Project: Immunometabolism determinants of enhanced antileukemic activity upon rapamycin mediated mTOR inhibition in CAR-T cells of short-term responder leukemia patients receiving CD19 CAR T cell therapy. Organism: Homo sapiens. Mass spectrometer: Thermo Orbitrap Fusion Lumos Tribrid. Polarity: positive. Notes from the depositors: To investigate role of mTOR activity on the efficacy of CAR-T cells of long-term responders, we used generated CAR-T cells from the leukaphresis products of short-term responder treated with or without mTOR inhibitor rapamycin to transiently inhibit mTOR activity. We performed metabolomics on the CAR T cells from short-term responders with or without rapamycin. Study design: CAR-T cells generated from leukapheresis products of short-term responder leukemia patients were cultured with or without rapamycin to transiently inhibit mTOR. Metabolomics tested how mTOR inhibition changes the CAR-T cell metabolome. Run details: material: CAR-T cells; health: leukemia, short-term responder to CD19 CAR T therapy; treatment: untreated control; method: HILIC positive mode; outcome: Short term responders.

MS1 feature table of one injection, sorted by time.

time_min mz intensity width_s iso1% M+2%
2.42 105.9535 5.7e5 7 - -
2.42 520.3323 3.6e5 7 27 -
2.42 438.2977 2.7e5 7 - -
2.42 218.2115 1.3e5 88 - -
2.42 784.5816 1.2e5 16 - -
2.43 211.1441 1.2e5 13 - -
2.45 97.0760 6.4e5 6 - -
2.46 348.2017 1.3e5 61 - -
2.47 144.9885 3.2e5 18 - -
2.47 651.5344 2.1e5 34 - -
2.50 102.1308 4.2e5 22 - -
2.50 807.5634 1.6e5 21 - -
2.51 121.9661 1.2e6 6 - -
2.51 290.2693 2.8e5 10 - -
2.51 564.3587 2.3e5 8 - -
2.52 630.5534 1.9e5 51 - -
2.53 172.1332 1.2e5 38 - -
2.54 81.0447 7.0e5 6 - -
2.54 102.1229 2.0e5 13 - -
2.55 828.6904 1.2e5 4 - -
2.57 121.9661 1.1e6 3 - -
2.57 805.5477 1.4e5 28 - -
2.57 192.1489 1.4e5 5 - -
2.58 341.3048 1.4e5 13 - -
2.58 98.0965 1.3e5 29 - -
2.59 156.1383 2.8e5 45 - -
2.59 214.1416 1.9e5 10 - -
2.59 781.5456 1.2e5 22 - -
2.60 123.0916 1.2e5 49 - -
2.61 326.3782 2.9e5 6 - -
2.61 653.5495 2.2e5 30 - -
2.61 809.5821 1.5e5 15 - -
2.61 808.5465 1.2e5 4 - -
2.62 81.0447 7.1e5 5 - -
2.62 783.5663 2.8e5 46 - -
2.63 105.9535 7.1e5 27 - -
2.63 144.9888 3.5e5 13 - -
2.63 146.9872 1.8e5 57 - -
2.65 96.0444 2.0e5 8 - -
2.66 100.0757 7.1e5 17 - -
2.66 512.4152 1.3e5 13 - -
2.67 121.9661 1.3e6 6 - -
2.67 298.3471 2.1e5 5 - -
2.67 102.0550 1.7e5 119 - -
2.67 193.1223 1.2e5 11 - -
2.69 124.0869 1.0e6 6 - -
2.69 298.0971 5.2e5 8 - -
2.70 631.5649 2.7e5 30 - -
2.70 134.0600 1.3e5 16 - -
2.70 175.0866 1.2e5 7 - -
2.71 152.0706 3.7e5 17 - -
2.71 144.9881 3.3e5 22 - -
2.72 159.1128 2.4e5 9 - -
2.72 131.1179 1.3e5 12 - -
2.73 181.0335 1.2e5 7 - -
2.74 315.1439 1.3e5 7 - -
2.74 270.2428 1.3e5 16 - -
2.75 81.0447 7.0e5 10 - -
2.76 757.5488 1.3e5 21 - -
2.77 358.3680 1.7e5 10 - -
2.77 194.1644 1.3e5 8 - -
2.79 785.5835 1.5e5 65 - -
2.80 121.9661 1.1e6 4 - -
2.80 100.0757 7.7e5 4 - -
2.80 268.9985 1.4e5 17 - -
2.80 209.1581 1.4e5 12 - -
2.81 332.3312 4.2e5 13 - -
2.81 256.2637 1.4e5 33 - -
2.81 100.1121 1.3e5 130 - -
2.81 134.0964 1.2e5 29 - -
2.82 121.9661 1.3e6 3 - -
2.82 354.3367 1.3e5 31 - -
2.82 147.0552 1.3e5 31 - -
2.82 764.5693 1.3e5 24 - -
2.83 208.1543 1.3e6 13 - -
2.83 100.0757 7.1e5 9 - -
2.84 606.5537 1.2e6 53 - -
2.84 97.0760 6.8e5 5 - -
2.84 604.5380 2.0e5 17 - -
2.84 84.0637 1.5e5 9 - -
2.84 238.1915 1.3e5 32 - -
2.84 555.1760 1.3e5 59 - -
2.84 504.0412 1.2e5 6 - -
2.85 333.3345 1.2e5 9 - -
2.86 106.0862 3.2e5 197 - -
2.87 607.5571 3.0e5 37 - -
2.88 304.3001 2.1e5 8 - -
2.90 603.5346 4.0e5 25 - -
2.90 102.1216 1.6e5 17 - -
2.90 218.1541 1.4e5 41 - -
2.91 151.1117 1.3e5 27 - -
2.91 242.2844 1.3e5 64 - -
2.91 310.9186 1.2e5 31 - -
2.94 330.3367 1.7e5 9 - -
2.94 270.2430 1.4e5 16 - -
2.96 97.0760 6.7e5 7 - -
2.96 507.3008 1.6e5 7 - -
2.96 284.3313 1.5e5 7 - -
2.96 794.5978 1.4e5 12 - -
2.96 379.2486 1.2e5 11 - -
2.97 148.0968 6.5e5 89 - -
2.97 811.6027 2.4e5 23 - -
2.97 782.5687 2.4e5 27 - -
2.98 591.5345 2.3e5 13 - -
2.98 316.3212 2.2e5 11 - -
2.98 181.1700 1.2e5 15 - -
3.00 105.9535 5.6e5 6 - -
3.00 810.5992 4.3e5 24 - -
3.00 808.5844 1.8e5 16 - -
3.00 749.5324 1.5e5 7 - -
3.00 112.0618 1.3e5 6 - -
3.01 97.0760 6.6e5 3 - -
3.01 766.5594 3.1e5 12 43 -
3.01 221.0922 1.8e5 32 - -
3.01 575.5034 1.3e5 13 - -
3.02 812.6138 2.0e5 13 - -
3.02 339.2892 1.4e5 26 - -
3.04 144.9858 4.1e5 5 - -
3.04 144.9882 3.6e5 9 - -
3.04 144.9886 3.3e5 17 - -
3.04 169.9660 1.8e5 43 - -
3.05 102.1311 4.5e5 34 - -
3.05 154.1227 1.2e5 8 - -
3.06 146.0601 1.2e5 32 - -
3.08 178.0711 3.7e5 28 - -
3.08 102.1342 1.5e5 6 - -
3.08 548.3273 1.4e5 20 - -
3.09 81.0447 6.4e5 5 - -
3.09 401.2620 2.1e5 8 - -
3.09 373.0984 1.3e5 62 - -
3.10 247.0939 4.4e5 30 - -
3.10 214.2530 2.4e5 17 - -
3.11 786.5996 4.9e5 39 - -
3.11 211.9973 1.4e5 4 - -
3.11 175.0867 1.3e5 26 - -
3.12 102.1232 2.4e5 4 - -
3.12 504.0407 1.2e5 22 - -
3.13 100.0757 7.7e5 13 - -
3.13 288.2899 6.2e5 12 21 -
3.13 102.1312 6.1e5 24 - -
3.13 268.9987 1.4e5 5 - -
3.13 307.2170 1.2e5 9 - -
3.13 340.3479 1.2e5 31 - -
3.14 250.1801 1.2e5 17 - -
3.15 121.9661 1.3e6 5 - -
3.15 103.9553 1.3e6 51 - -
3.15 123.9643 6.0e5 21 - -
3.15 105.9535 5.2e5 20 - -
3.16 81.0447 6.9e5 4 - -
3.16 339.1845 3.0e5 9 - -
3.16 789.6186 2.6e5 45 - -
3.17 239.1061 1.4e5 18 - -
3.18 170.1176 3.7e5 30 - -
3.19 130.0862 2.3e5 40 - -
3.19 231.1240 1.2e5 91 - -
3.20 788.6143 5.8e5 109 - -
3.20 337.1428 2.0e5 107 - -
3.20 304.1757 1.2e5 26 - -
3.22 81.0447 6.8e5 3 - -
3.22 144.9888 3.8e5 15 - -
3.24 747.6080 1.4e5 76 - -
3.25 784.5831 1.8e5 34 - -
3.26 254.0243 1.8e5 68 - -
3.26 181.0334 1.3e5 58 - -
3.26 280.1907 1.2e5 58 - -
3.27 81.0447 7.0e5 2 - -
3.27 121.0397 1.4e5 16 - -
3.28 649.4650 1.2e5 36 - -
3.29 193.1628 3.9e5 31 - -
3.29 423.2750 2.7e5 9 40 -
3.30 121.9662 1.4e6 12 - -
3.31 81.0447 7.1e5 5 - -
3.31 355.0626 1.9e5 12 - -
3.31 808.5471 1.6e5 9 - -
3.31 110.1305 1.2e5 30 - -
3.32 137.0791 5.2e5 13 - -
3.32 119.0685 3.0e5 13 - -
3.32 184.1082 1.2e5 33 - -
3.33 139.0502 2.2e5 15 - -
3.33 146.9734 1.6e5 4 - -
3.33 167.0929 1.3e5 9 - -
3.34 397.9629 1.9e5 113 - -
3.35 761.5871 5.8e5 39 52 -
3.35 758.5682 1.9e5 27 - -
3.35 348.2017 1.4e5 65 - -
3.38 383.1744 3.4e5 9 38 -
3.39 97.0760 6.3e5 19 - -
3.39 145.0760 1.7e5 18 - -
3.39 733.5558 1.3e5 24 - -
3.40 146.9871 1.6e5 22 - -
3.40 86.0600 1.3e5 69 - -
3.41 112.0505 3.5e5 122 - -
3.42 81.0447 8.1e5 8 - -
3.42 144.9885 3.5e5 11 - -
3.42 256.2636 1.2e5 63 - -
3.43 144.9753 2.0e5 6 - -
3.43 277.1911 3.7e5 124 - -
3.43 258.2792 2.1e5 10 - -
3.44 211.9974 1.2e5 9 - -
3.45 100.0757 6.6e5 5 - -
3.45 445.2882 2.8e5 6 56 -
3.47 720.5888 1.3e5 45 - -
3.48 734.5685 5.8e5 60 - -
3.48 102.1235 2.4e5 4 - -
3.49 218.0925 5.0e5 37 - -
3.50 100.0757 6.9e5 8 - -
3.50 74.0600 2.3e5 58 - -
3.51 81.0447 7.6e5 3 - -
3.51 810.5619 1.4e5 43 - -
3.52 735.5720 2.4e5 50 - -
3.54 106.0526 1.2e5 10 - -
3.56 136.0618 1.4e6 9 - -
3.56 813.6833 7.3e5 127 - -
3.56 655.5650 1.9e5 36 - -
3.57 212.1182 1.9e5 8 - -
3.57 200.1281 1.6e5 22 - -
3.61 144.9882 3.5e5 17 - -
3.62 144.9887 4.2e5 9 - -
3.63 467.3009 2.0e5 13 - -
3.64 814.6867 3.8e5 128 - -
3.64 126.1107 3.0e5 202 - -
3.64 103.1339 1.5e5 5 - -
3.64 629.1951 1.2e5 61 - -
3.65 627.5344 5.5e5 120 - -
3.65 242.1752 1.2e5 11 - -
3.66 212.1281 1.4e5 29 - -
3.66 784.5474 1.2e5 36 - -
3.66 272.0156 1.2e5 37 - -
3.67 81.0447 7.5e5 7 - -
3.67 467.8026 1.4e5 12 - -
3.67 272.2949 1.2e5 14 - -
3.69 130.1590 1.1e6 6 - -
3.70 139.1230 8.1e5 17 13 -
3.70 230.2480 1.6e5 13 - -
3.70 227.0094 1.5e5 43 - -
3.70 123.0916 1.3e5 57 - -
3.70 254.1752 1.3e5 46 - -
3.73 169.0859 1.9e5 13 - -
3.74 100.0757 7.1e5 10 - -
3.74 200.2373 3.5e5 15 - -
3.74 141.0659 2.0e5 61 - -
3.74 292.1910 1.3e5 23 - -
3.74 147.0552 1.2e5 56 - -
3.76 102.1314 6.3e5 56 - -
3.76 144.9887 3.5e5 7 - -
3.76 107.0684 1.5e5 25 - -
3.76 167.1067 1.2e5 25 - -
3.77 169.0971 1.4e5 23 - -
3.77 310.9185 1.2e5 23 - -
3.78 449.1489 2.6e5 11 - -
3.78 466.1752 1.9e5 11 - -
3.78 786.5629 1.7e5 44 - -
3.79 139.1230 7.5e5 9 - -
3.82 137.0790 8.5e5 13 - -
3.84 268.9985 1.3e5 12 - -
3.85 168.9825 2.5e5 77 - -
3.85 489.3145 1.5e5 13 73 -
3.86 136.0618 1.2e6 12 - -
3.86 244.2636 2.1e5 15 - -
3.87 100.0757 7.4e5 11 - -
3.89 123.9643 7.6e5 14 - -
3.89 144.9882 4.2e5 13 - -
3.90 144.9879 4.5e5 10 - -
3.90 235.9131 4.0e5 17 - -
3.92 121.9661 1.4e6 4 - -
3.92 251.0775 1.4e5 8 - -
3.93 629.5495 4.4e5 118 - -
3.94 137.0790 8.8e5 20 - -
3.94 137.0458 1.6e5 11 - -
3.95 764.5702 1.4e5 12 - -
3.96 628.5380 2.7e5 85 - -
3.98 780.5749 3.5e5 47 - -
3.99 100.0757 7.1e5 5 - -
3.99 103.1340 1.3e5 5 - -
3.99 211.9972 1.2e5 5 - -
4.01 762.5633 8.7e5 62 44 -
4.01 254.1393 1.2e5 16 - -
4.01 210.1125 1.2e5 113 - -
4.02 139.1230 7.9e5 11 - -
4.02 81.0447 7.5e5 9 - -
4.02 119.0685 4.8e5 38 - -
4.02 299.1619 1.8e5 12 - -
4.04 121.9661 1.3e6 6 - -
4.04 164.0069 1.5e5 13 - -
4.05 144.9887 3.4e5 13 - -
4.06 100.0757 6.1e5 2 - -
4.07 136.0617 1.2e6 6 - -
4.07 705.5870 3.7e5 93 - -
4.07 787.6674 1.6e5 69 - -
4.08 781.5785 1.8e5 41 - -
4.08 254.0243 1.4e5 34 - -
4.08 179.1067 1.3e5 13 - -
4.09 633.5810 1.3e5 10 - -
4.10 102.1307 7.3e5 27 - -
4.12 103.9553 1.2e6 2 - -
4.12 100.0757 7.5e5 12 - -
4.12 123.0998 4.5e5 54 - -
4.12 706.5925 1.4e5 42 - -
4.12 430.3892 2.6e5 12 - -
4.12 167.1067 1.3e5 11 - -
4.12 340.3479 1.2e5 25 - -
4.12 129.1022 1.2e5 64 - -
4.13 148.0968 5.9e5 130 - -
4.13 815.6955 2.7e5 61 - -
4.13 604.5381 1.2e5 41 - -
4.19 136.0618 1.2e6 9 - -
4.19 270.1450 1.6e5 64 - -
4.20 137.0790 9.6e5 9 10 -
4.22 97.0760 6.2e5 47 - -
4.22 354.3367 1.2e5 75 - -
4.24 198.1853 1.2e5 16 - -
4.27 402.3579 2.8e5 12 - -
4.27 308.1857 1.4e5 13 - -
4.29 451.1647 1.5e5 15 - -
4.30 238.1915 1.4e5 101 - -
4.32 102.1233 2.0e5 4 - -
4.33 105.9535 7.2e5 66 - -
4.33 185.9587 5.0e5 3 - -
4.33 266.9252 4.2e5 9 - -
4.33 233.9150 3.9e5 12 - -
4.33 147.9774 2.3e5 3 - -
4.33 268.9984 1.2e5 5 - -
4.33 293.1750 1.2e5 26 - -
4.34 102.1313 7.2e5 19 - -
4.35 211.9970 1.3e5 5 - -
4.37 121.9662 1.1e6 5 - -
4.38 102.1315 4.3e5 14 - -
4.39 103.1339 1.2e5 5 - -
4.40 136.0618 9.0e5 9 - -
4.41 97.0760 6.2e5 17 - -
4.41 74.0983 1.7e5 7 - -
4.41 724.5264 1.2e5 46 - -
4.42 102.1220 2.2e5 3 - -
4.42 137.0710 1.3e5 81 - -
4.43 81.0447 7.0e5 3 - -
4.45 121.9662 1.3e6 5 - -
4.45 648.4619 4.1e5 110 - -
4.45 321.3154 1.3e5 46 - -
4.48 102.1234 2.6e5 5 - -
4.48 253.1184 1.2e5 27 - -
4.49 81.0447 7.5e5 10 - -
4.49 702.2130 1.3e5 18 - -
4.50 127.0866 7.3e5 24 - -
4.50 113.0709 4.9e5 34 - -
4.50 97.0648 3.8e5 166 - -
4.51 105.9535 6.1e5 3 - -
4.51 144.9889 3.0e5 17 - -
4.51 153.1022 1.2e5 46 - -
4.54 268.9985 1.3e5 12 - -
4.55 530.2874 1.6e5 59 - -
4.56 123.9643 7.1e5 24 - -
4.56 105.9535 6.5e5 32 - -
4.56 145.9792 3.9e5 16 - -
4.56 144.9764 3.2e5 5 - -
4.56 162.9689 1.4e5 13 - -
4.57 144.9754 3.2e5 13 - -
4.57 102.1237 3.0e5 12 - -
4.59 143.0816 1.7e5 20 - -
4.62 282.2793 4.4e5 19 - -
4.63 121.9662 1.3e6 8 - -
4.63 565.5661 1.3e5 57 - -
4.67 81.0447 7.1e5 7 - -
4.67 878.6973 1.5e5 11 67 -
4.68 117.1023 1.2e5 78 - -
4.68 284.3313 1.2e5 10 - -
4.70 102.1310 5.3e5 19 - -
4.71 139.1230 7.9e5 25 - -
4.71 300.2899 3.5e5 19 - -
4.71 192.1593 1.9e5 20 - -
4.72 103.1339 1.2e5 8 - -
4.73 364.1422 2.2e5 133 - -
4.73 107.0603 1.5e5 54 - -
4.76 99.0553 5.2e5 37 - -
4.76 854.5679 2.1e5 7 - -
4.77 214.1438 1.2e5 19 - -
4.77 135.0804 1.2e5 19 - -
4.79 160.1332 1.9e5 15 - -
4.79 852.6822 1.5e5 20 - -
4.79 145.0971 1.6e5 31 - -
4.79 293.2225 1.3e5 127 - -
4.79 274.9552 1.2e5 43 - -
4.79 151.1117 1.2e5 97 - -
4.80 121.9661 1.3e6 6 - -
4.80 107.0491 4.0e5 82 - -
4.84 99.0552 5.3e5 6 - -
4.84 272.1858 1.9e5 56 - -
4.84 850.6676 1.8e5 16 - -
4.84 181.0335 1.2e5 17 - -
4.84 430.3890 1.2e5 24 - -
4.85 858.5990 4.5e5 12 54 -
4.85 790.5740 3.2e5 10 49 -
4.85 144.9754 3.0e5 3 - -
4.85 102.1233 2.8e5 7 - -
4.85 146.9731 1.3e5 5 - -
4.86 864.6462 2.4e5 18 56 -
4.86 103.1339 1.5e5 8 - -
4.87 254.0244 1.2e5 23 - -
4.88 121.9661 9.9e5 3 - -
4.88 825.6555 1.8e5 16 - -
4.88 281.0511 1.2e5 7 - -
